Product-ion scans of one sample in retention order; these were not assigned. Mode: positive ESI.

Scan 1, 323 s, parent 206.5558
strong (>30%): 105.034 106.036 179.002 201.006 195.045
medium (5-30%): 197.016 204.047 193.962 205.047 166.108 105.061 160.988 183.987 205.016

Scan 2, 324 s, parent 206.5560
strong (>30%): 105.035 197.011
medium (5-30%): 160.995 178.999 195.047 106.035 138.052 106.914

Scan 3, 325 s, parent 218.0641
strong (>30%): 105.034 215.025 179.003 197.010
medium (5-30%): 160.992 106.039 204.064 191.940 161.991 216.024 198.016 113.054 164.079 195.049

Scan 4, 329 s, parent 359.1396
strong (>30%): 341.131 359.139 223.873 343.140 232.061 323.129 243.160
medium (5-30%): 344.137 193.134 172.939 208.972 321.249 305.105 136.922

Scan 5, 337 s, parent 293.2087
strong (>30%): 293.207
medium (5-30%): 248.101 257.217 249.159 109.101 221.037 291.187 151.107 266.943 276.211 275.203 178.050 276.863 157.931

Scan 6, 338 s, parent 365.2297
strong (>30%): 365.225 359.140 332.290
medium (5-30%): 222.966 318.030 184.958 295.269 283.115 363.221 121.101 278.905 341.124 358.157 262.137

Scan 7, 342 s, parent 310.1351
strong (>30%): 310.132 149.133 239.128
medium (5-30%): 245.096 201.080 187.153 308.161 186.103 300.953 243.052 240.053 249.244 295.221 308.133

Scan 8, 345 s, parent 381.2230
strong (>30%): 381.223
medium (5-30%): 370.168 372.736 359.138 330.183 369.889 177.007 189.016 329.398 379.237 269.212 231.939 319.199 149.103

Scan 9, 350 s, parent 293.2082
strong (>30%): 293.207
medium (5-30%): 269.154 256.123 179.176 149.162 251.105 276.896 275.174 89.057 237.115 257.206 277.208 235.205 275.197

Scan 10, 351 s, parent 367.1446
strong (>30%): 367.148 287.194 259.156 321.203 269.184 289.152 288.195 325.130 261.176 319.189 305.205 365.148 307.203 365.185

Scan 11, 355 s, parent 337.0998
strong (>30%): 95.083 307.894 236.122 301.166 321.906 335.280 186.878 244.089 319.296 321.302 195.118 273.174 256.882 89.051

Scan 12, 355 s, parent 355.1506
strong (>30%): 355.148 245.225
medium (5-30%): 208.961 296.296 189.147 315.227 99.077 282.023 148.062 228.188 353.169 141.127 142.938 336.269

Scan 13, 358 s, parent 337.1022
strong (>30%): 337.104
medium (5-30%): 317.931 335.227 211.044 123.116 195.121 335.262 294.212 224.157 247.202 129.055 208.972 227.034 303.112

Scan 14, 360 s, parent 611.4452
strong (>30%): 311.219 323.220 324.221
medium (5-30%): 312.227 185.077 159.084 314.210 216.114 189.112 109.101 244.096 384.852 325.237 608.354

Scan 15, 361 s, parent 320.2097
strong (>30%): 223.046 209.188 216.117 298.164 284.319 320.206 265.144 309.042 283.222 77.041 217.128 111.080 163.103 191.182

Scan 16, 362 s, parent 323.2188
strong (>30%): 323.220
medium (5-30%): 321.236 193.117 185.118 216.102 215.023 305.161 243.179 167.095 260.115 209.199
weak (<5%): 320.970 241.207 185.828

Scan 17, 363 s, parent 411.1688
strong (>30%): 411.172
medium (5-30%): 332.220 243.157 331.211 259.158 121.089 347.217 287.194 335.218 243.179 243.210 273.158 377.844 360.262

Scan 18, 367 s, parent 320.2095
strong (>30%): 320.213 151.114 123.118 210.189 301.164 109.099 191.176 171.033 219.131 283.227 167.020 223.047 266.147 192.175

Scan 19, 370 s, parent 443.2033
strong (>30%): 443.204
medium (5-30%): 363.244 335.219
weak (<5%): 390.822 109.102 319.232 355.234 211.137 193.070 269.174 273.102 362.751 363.202 388.149

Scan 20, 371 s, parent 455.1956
strong (>30%): 455.201 437.188 373.194
medium (5-30%): 226.183 261.161 453.163 376.959 376.205 195.029 237.186 243.160 279.185 410.840 225.145

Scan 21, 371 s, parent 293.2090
strong (>30%): 275.157 223.025 291.196 267.126 197.104 277.215 257.131 223.126 289.734
medium (5-30%): 166.124

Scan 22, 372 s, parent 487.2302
strong (>30%): 487.229
medium (5-30%): 213.130 183.119 367.272 472.250 275.199 485.343 209.082 259.156 419.197 223.094 272.001 407.276 159.117

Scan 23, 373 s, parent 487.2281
strong (>30%): 487.231
medium (5-30%): 315.097
weak (<5%): 367.285 427.260 370.951 402.219 142.931 247.076 199.094 251.131 460.804 169.130 310.181 407.267

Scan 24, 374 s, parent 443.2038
strong (>30%): 443.208 363.313
medium (5-30%): 195.120 364.444 420.184 217.135 419.238 133.087 177.116 89.061 351.282 364.318 273.195 261.280

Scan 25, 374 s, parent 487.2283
strong (>30%): 487.232
medium (5-30%): 407.341 407.288 408.347 418.961 454.232
weak (<5%): 90.059 275.193 408.248 411.264 442.823 311.246 467.325 327.995

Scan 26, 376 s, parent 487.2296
strong (>30%): 487.232
medium (5-30%): 407.338 407.270 113.130 485.207 183.140 201.148 319.221 319.253 328.114 237.063 451.121 169.189 232.082

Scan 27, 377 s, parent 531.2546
strong (>30%): 531.258
medium (5-30%): 529.343 411.305 451.312 175.076 283.185 253.253 453.289 451.387 454.180 514.231 195.059 239.081 245.155

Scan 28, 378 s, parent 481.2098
strong (>30%): 481.212
medium (5-30%): 243.163 388.228 419.265 401.254 248.236 233.072 273.109 376.236 479.353 241.153 327.720 225.149 343.229

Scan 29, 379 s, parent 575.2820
strong (>30%): 575.284
medium (5-30%): 265.097 573.352 455.330 495.333 295.221 543.924 490.305 361.185 573.307 239.096 295.269 453.179 391.282

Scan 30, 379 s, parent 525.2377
strong (>30%): 525.240 401.262
medium (5-30%): 419.270 445.277 243.163 244.164 331.210 446.284 333.939 495.061 227.205 143.072 207.042 217.084

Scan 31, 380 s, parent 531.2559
strong (>30%): 531.257
medium (5-30%): 529.348 329.207 528.364 133.097 225.117 451.363 227.199 516.531 452.390 213.246 335.178 484.510 501.248

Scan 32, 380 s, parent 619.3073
strong (>30%): 619.309
medium (5-30%): 499.358 500.363 309.134 332.191 331.168 266.104 302.155
weak (<5%): 594.343 329.160 239.084 502.391 323.225 455.360

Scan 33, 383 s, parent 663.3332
strong (>30%): 663.336
medium (5-30%): 543.384 544.392 265.100 559.378
weak (<5%): 539.345 239.083 287.158 387.992 327.140 367.274 85.067 339.853 428.973

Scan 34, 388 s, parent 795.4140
strong (>30%): 795.413
medium (5-30%): 675.466 715.534 676.466 481.217 655.582 694.485 560.180 419.266 428.854 420.735 449.383 519.610 695.470

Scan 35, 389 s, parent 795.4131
strong (>30%): 795.410
medium (5-30%): 676.467 565.765 675.459 256.241 768.999 136.108 495.883 665.275 687.279 243.120 407.263 649.863 694.495

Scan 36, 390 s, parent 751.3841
strong (>30%): 751.389 631.438
medium (5-30%): 275.008 371.147 443.250 664.812 711.451 327.212 319.214 320.051 235.126 272.178 649.458 733.477

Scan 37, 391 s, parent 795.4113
strong (>30%): 795.412
medium (5-30%): 273.017 267.070 689.656 715.515 586.206 593.223 529.805 543.409 756.321 431.237 415.174 450.259 587.267

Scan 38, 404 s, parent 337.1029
strong (>30%): 337.104
medium (5-30%): 219.173 291.112 317.051 176.126 217.146 317.200 309.171 309.147 218.949 235.248 334.307 107.072 151.089

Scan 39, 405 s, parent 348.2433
strong (>30%): 311.191 113.056 331.310 111.087 312.845 275.246 296.149 313.202 329.204 201.004 103.021 312.194 209.157 223.034

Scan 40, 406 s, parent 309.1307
strong (>30%): 309.131
medium (5-30%): 193.159 199.164 219.087 123.119 249.156 288.076 293.182 236.107 107.087 223.109 305.994

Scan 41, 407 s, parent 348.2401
strong (>30%): 348.242 311.189 237.226 311.257 83.088 189.169 238.217 149.014 97.105 220.206 121.101 330.265 136.971 334.206

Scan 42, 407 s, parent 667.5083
strong (>30%): 351.250 339.250 352.256
medium (5-30%): 337.105 353.255 340.257 338.106 341.269 293.175 348.741 230.138 342.241 348.250 664.279

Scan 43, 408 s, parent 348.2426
strong (>30%): 348.244 255.230 164.150 237.223 311.251 330.280 111.080 329.276 311.197 149.016 312.271 272.852 238.216 243.144

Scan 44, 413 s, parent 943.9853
strong (>30%): 943.998 197.078 775.206
medium (5-30%): 348.257 683.519 533.294 369.292 785.163 787.134 329.102 346.995 509.162 259.127 484.317

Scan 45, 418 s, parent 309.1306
strong (>30%): 309.132
medium (5-30%): 268.302 99.046 233.054 303.178 249.206 221.188 218.869 285.179 293.093 190.017 261.187 236.860 252.069

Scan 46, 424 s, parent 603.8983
strong (>30%): 255.230 103.075
medium (5-30%): 256.236 603.897 333.245 335.189 307.252 403.254 421.234 601.380 269.252 256.203 257.026 173.150

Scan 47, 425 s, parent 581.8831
strong (>30%): 255.230
medium (5-30%): 551.316 255.187 103.079 563.692 581.886 223.906 204.093 579.403 256.237 269.135 541.332 301.205 377.218

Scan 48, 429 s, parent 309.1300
strong (>30%): 309.130
medium (5-30%): 233.105 85.064 99.080 135.078 307.266 193.128 237.913 203.874 307.147 305.669

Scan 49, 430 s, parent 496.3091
strong (>30%): 496.309 255.231 414.327
medium (5-30%): 413.323 493.959 103.079 95.089 254.970 256.186 193.192 209.084 288.935 494.805 271.187

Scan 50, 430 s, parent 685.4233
strong (>30%): 685.423
medium (5-30%): 683.472 682.411 281.245 682.953 219.208 683.435 253.164 309.210 363.198 103.076 377.221 683.358 199.096

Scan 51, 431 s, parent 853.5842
strong (>30%): 853.585
medium (5-30%): 430.695 849.547 237.204 258.967 547.115 447.280 508.704 850.572 391.940 575.426 809.307 849.625 169.096

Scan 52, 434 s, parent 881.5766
strong (>30%): 881.581
medium (5-30%): 878.638 559.276 239.087 299.165 653.367 256.228 294.906 560.301 727.061 762.483 603.308 553.299 553.257

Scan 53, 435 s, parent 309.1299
strong (>30%): 309.131
medium (5-30%): 117.089 293.287 149.135 270.279 196.958 194.842 148.120 241.220 275.090 179.184 307.266 106.864

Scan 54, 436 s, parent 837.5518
strong (>30%): 837.557
medium (5-30%): 256.240 609.344 203.129 749.518 509.248 248.170 702.930
weak (<5%): 510.246 772.619 424.715 738.464 257.096 357.185

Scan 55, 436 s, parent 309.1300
strong (>30%): 309.129
medium (5-30%): 245.227 291.272 97.101 263.160 111.147 265.219 293.168 183.143 292.234 263.086 245.195 129.116 291.217

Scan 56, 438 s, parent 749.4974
strong (>30%): 749.500
medium (5-30%): 255.217 176.959 419.257
weak (<5%): 672.484 556.870 509.252 256.235 679.406 746.412 297.198 668.385 177.116 241.102

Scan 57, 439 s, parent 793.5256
strong (>30%): 793.528
medium (5-30%): 256.237 369.246 401.204 495.349 509.337 613.374 789.571 266.069 270.246 279.054 566.716 693.431 389.224

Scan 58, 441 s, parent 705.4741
strong (>30%): 705.476
medium (5-30%): 477.257 309.168 612.458 99.044 295.262 703.316 379.294 307.263 574.806 628.496 369.304 383.264 243.232

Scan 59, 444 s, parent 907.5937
strong (>30%): 907.594
medium (5-30%): 150.134 339.293 471.043 798.450 553.333 369.292 386.178 107.083 815.717 902.643 654.338 788.516 862.193

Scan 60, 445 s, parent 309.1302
strong (>30%): 309.133 200.874
medium (5-30%): 274.793 282.911 282.877 245.224 268.883 259.128 283.984

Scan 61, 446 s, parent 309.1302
strong (>30%): 309.130
medium (5-30%): 97.076 220.277 258.865 169.099 267.237 226.018 307.263 307.186 165.124 273.251

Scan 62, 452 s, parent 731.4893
strong (>30%): 731.492
medium (5-30%): 728.552 727.973 578.689 728.459 151.085 671.360 237.231 184.883 311.311 667.964 727.514 283.226 633.455

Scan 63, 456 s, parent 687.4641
strong (>30%): 685.479 670.519 567.301 310.283 544.784 189.125 216.006 433.245 127.148 331.162 620.409 672.511 620.369 459.279

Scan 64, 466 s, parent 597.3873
strong (>30%): 597.391
medium (5-30%): 97.103 309.283 586.413 215.093 595.378 87.046 491.302 133.089 427.251 563.096 303.147 573.354 461.265

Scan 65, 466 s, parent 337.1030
strong (>30%): 272.845 226.950 326.931

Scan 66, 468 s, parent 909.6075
strong (>30%): 909.613
medium (5-30%): 906.672 283.264 284.270 291.197 653.385 611.876 522.592 904.653 442.253 884.911 905.672 442.780 257.134

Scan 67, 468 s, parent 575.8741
strong (>30%): 575.877 133.093 97.103 573.303 483.345 147.106 310.289 411.214 573.893 177.110
medium (5-30%): 574.306 186.084 375.203 99.044

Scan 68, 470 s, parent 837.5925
strong (>30%): 837.592
medium (5-30%): 386.981 627.158 750.445 679.511 757.559 569.831 712.551 319.940 413.961 563.039 597.406 506.313 788.342

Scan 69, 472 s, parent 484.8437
strong (>30%): 97.103 481.258 83.088 368.925 351.696 89.067 98.101 304.845 320.186 367.186 341.710 103.031 89.056 140.150

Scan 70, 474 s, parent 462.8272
strong (>30%): 254.141 97.101 199.127 335.244 241.186 383.299 330.690 410.008 454.830 89.061 239.201 276.118 83.085 437.237

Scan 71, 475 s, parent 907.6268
strong (>30%): 907.631
medium (5-30%): 336.232 655.336 483.792 795.408 341.018 725.451 877.988 296.296 885.628 903.675 904.687 904.755 475.297

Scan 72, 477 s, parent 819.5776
strong (>30%): 819.580
medium (5-30%): 311.287 283.269
weak (<5%): 775.417 750.412 433.315 520.286 602.528 808.509 454.308 731.440 321.210 461.065 606.607

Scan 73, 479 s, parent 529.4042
strong (>30%): 529.410
medium (5-30%): 221.140 305.140 282.847 436.214 485.348 313.271 442.529 260.942 527.113 311.290 499.258 500.367 367.053

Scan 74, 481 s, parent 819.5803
strong (>30%): 819.581
medium (5-30%): 698.323 669.658 817.515 463.223 416.807 545.496 359.228 465.321 459.219 513.861 631.590 184.891 815.399

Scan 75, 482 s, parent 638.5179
strong (>30%): 638.513 133.086
medium (5-30%): 621.499 177.115 176.097 179.181 175.102 559.445 226.953 560.425 622.491 308.282 621.425 97.101

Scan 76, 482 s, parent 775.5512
strong (>30%): 775.549
medium (5-30%): 234.982 641.038 773.344 693.985 140.072 184.888 691.487 714.572 634.480 772.524 501.842 667.644 771.672

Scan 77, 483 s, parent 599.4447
strong (>30%): 599.449
weak (<5%): 171.064 87.039 579.463 474.663 159.142 175.128 322.145 338.097 298.253 503.078 597.425 578.491 581.470

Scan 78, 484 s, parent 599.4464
strong (>30%): 599.447
medium (5-30%): 178.116 595.912 516.377 596.885 423.337
weak (<5%): 240.139 597.235 378.824 579.474 328.741 411.238 505.345 597.722

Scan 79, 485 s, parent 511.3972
strong (>30%): 511.395
medium (5-30%): 84.057 281.194 372.998 201.161 142.936 177.163 273.161 358.232 282.274 418.145 445.929 493.397 509.027

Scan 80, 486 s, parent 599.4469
strong (>30%): 599.450
medium (5-30%): 582.320 328.210 166.087 473.353 596.953 184.890 580.807 332.176 597.041 518.416 278.247 393.009 596.423

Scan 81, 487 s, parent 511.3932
strong (>30%): 511.396
medium (5-30%): 508.337 300.283 507.493 458.844 272.257
weak (<5%): 188.906 376.723 342.768 485.322 451.710 467.355 508.849 228.986

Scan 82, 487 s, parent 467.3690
strong (>30%): 467.373
medium (5-30%): 300.079 133.088 284.813 281.215 239.137 180.107
weak (<5%): 465.351 216.920 450.745 465.269 378.763 342.783

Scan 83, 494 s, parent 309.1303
strong (>30%): 309.132
medium (5-30%): 172.129 269.177 113.072 162.907 276.893 272.878 215.196

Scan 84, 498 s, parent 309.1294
strong (>30%): 309.133
medium (5-30%): 129.089 149.053 254.866 262.866 269.301 125.095 158.969

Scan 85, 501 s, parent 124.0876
strong (>30%): 124.087
medium (5-30%): 124.039 123.087

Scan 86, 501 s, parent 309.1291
strong (>30%): 309.131 292.258

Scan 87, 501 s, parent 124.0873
strong (>30%): 124.087
medium (5-30%): 99.524

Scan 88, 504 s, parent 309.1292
strong (>30%): 309.128
medium (5-30%): 179.090
weak (<5%): 142.850

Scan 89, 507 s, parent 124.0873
strong (>30%): 124.087
medium (5-30%): 124.039 123.065 123.090

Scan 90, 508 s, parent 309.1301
strong (>30%): 309.133
medium (5-30%): 259.076 245.074 211.960 307.147 272.876 162.913

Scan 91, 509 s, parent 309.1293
strong (>30%): 309.130
medium (5-30%): 263.867

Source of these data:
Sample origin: Homo sapiens
Acquired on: maXis
Clinical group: healthy
Material: skin swab, chest
Time: Week 6
Method: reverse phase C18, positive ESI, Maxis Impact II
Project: Lululemon clothes study
